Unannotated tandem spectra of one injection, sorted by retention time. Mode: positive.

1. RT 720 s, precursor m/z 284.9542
5–20 %: 228.1163,246.3000
20–50 %: 205.0749,224.9460,226.2151,254.9758
> 50 %: 196.9173,213.1454,214.9236,215.1885,225.0562,231.0335,240.2262,242.8694,251.1769,252.1993,269.2524,283.1445

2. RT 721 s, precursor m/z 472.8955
5–20 %: 205.0727,214.0470,220.1753,226.8961,226.9801,226.9940,234.0735,266.0468,267.0840,268.9056,269.1871,269.9738,270.9752,290.9118,296.9295,311.0422,335.9299,338.8401,357.0465,359.2437,361.0406,367.7921,379.0252,413.2930
20–50 %: 294.9137,336.9234
> 50 %: 200.9529,226.9550

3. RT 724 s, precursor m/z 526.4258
5–20 %: 220.9359,239.2341,253.8576,275.9043,294.9545,303.7891,327.0108,327.2162,336.8071,356.8511,362.8780,366.8650,371.0637,388.9341,390.8688,411.9226,443.3803,509.4125,510.5026
20–50 %: 198.9549,242.9195,247.0372,275.8899,328.2008,362.9364
> 50 %: 225.0528,226.9522,327.1979

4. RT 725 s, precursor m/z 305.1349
≤ 5 %: 250.8883,268.2160,285.2632,301.9945
5–20 %: 194.9823,199.1663,200.9895,209.9105,216.9482,221.8777,223.1153,225.0240,226.0356,237.9751,241.1952,244.1238,246.1379,246.1727,248.9353,253.9283,263.1260,286.1404,303.2248
20–50 %: 246.1235,247.1171
> 50 %: 245.1173

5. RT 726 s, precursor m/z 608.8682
5–20 %: 225.0527,226.9851,242.8910,247.0381,268.1045,270.9744,272.9398,274.8943,284.9558,294.9326,309.2852,311.0517,361.0050,388.0244,427.8921,472.9473,497.9869,528.9745,565.0016
20–50 %: 200.9415,200.9552,226.9675,336.9422,362.9329,404.9179,472.9028
> 50 %: 226.9505,336.9261

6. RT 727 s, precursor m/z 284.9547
20–50 %: 200.1526,201.7824,223.8109,227.9753,251.2521,252.8841,270.9506
> 50 %: 195.1619,199.0518,203.9081,211.1165,214.1187,224.8587,224.9391,227.9406,239.1455,241.0407,241.1048,242.0851,251.1817,265.1836,266.1741,271.8635

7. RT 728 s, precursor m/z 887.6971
5–20 %: 198.9568,216.9254,226.9727,227.9731,242.9486,248.9112,249.2226,272.9436,288.9191,294.9331,362.9234,420.8704,430.9189,462.8704,466.8126,498.8789,585.4916,586.4791,586.5021,599.5066,602.8363,607.4537,607.4725,621.4882,761.7924,836.5831,884.7628
> 50 %: 226.9501

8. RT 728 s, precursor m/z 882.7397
5–20 %: 198.9575,200.9425,216.9285,225.0490,249.2152,267.9297,284.9586,288.9237,294.9386,382.9227,424.8934,447.9057,466.8097,498.8960,566.8926,567.7488,587.4868,601.5195,624.8241,637.7505,865.7247
20–50 %: 226.9723,336.9253,586.4864,600.5093
> 50 %: 226.9524,585.4958,599.5009

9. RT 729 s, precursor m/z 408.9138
5–20 %: 195.1372,195.1576,197.1343,199.1512,199.9946,200.9526,203.0674,204.9609,211.1410,216.9166,216.9369,243.9895,249.2470,263.0316,288.9283,296.9955,315.9426,324.1031,332.1668,333.1328,340.0387,349.8902,379.0056,406.1861
20–50 %: 196.1275,226.9541
> 50 %: 195.1262,272.9462

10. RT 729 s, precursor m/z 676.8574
5–20 %: 220.9349,225.0539,226.9849,241.9047,253.9429,259.9917,268.9360,306.8931,312.9145,317.0592,361.0275,429.0060,470.8919,541.8980,664.4298,674.4985
20–50 %: 216.9228,242.9258,336.9348,362.9277,404.9000,472.8969,472.9030,472.9117,495.2692,540.8784
> 50 %: 200.9556,226.9517

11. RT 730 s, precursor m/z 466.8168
5–20 %: 194.9343,213.1454,215.1279,226.9513,239.1478,246.1166,246.9494,262.9194,262.9285,283.1942,285.0156,306.8904,307.0406,307.2820,329.2382,330.8178,330.9081,330.9598,331.9464,331.9703,340.2420,350.9447,357.9421,374.0144,382.2401,394.8587
20–50 %: 283.1775
> 50 %: 245.1175

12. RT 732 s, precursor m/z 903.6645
5–20 %: 198.9606,200.9559,227.9799,264.2670,281.9089,288.9245,306.8936,309.2898,335.0148,336.9315,352.9096,361.0535,362.9289,363.9283,398.8306,413.3682,425.9489,428.7939,428.9366,430.9098,628.8848,634.9340,676.8827,770.8441,804.0783,823.3308,854.0073
> 50 %: 226.9522
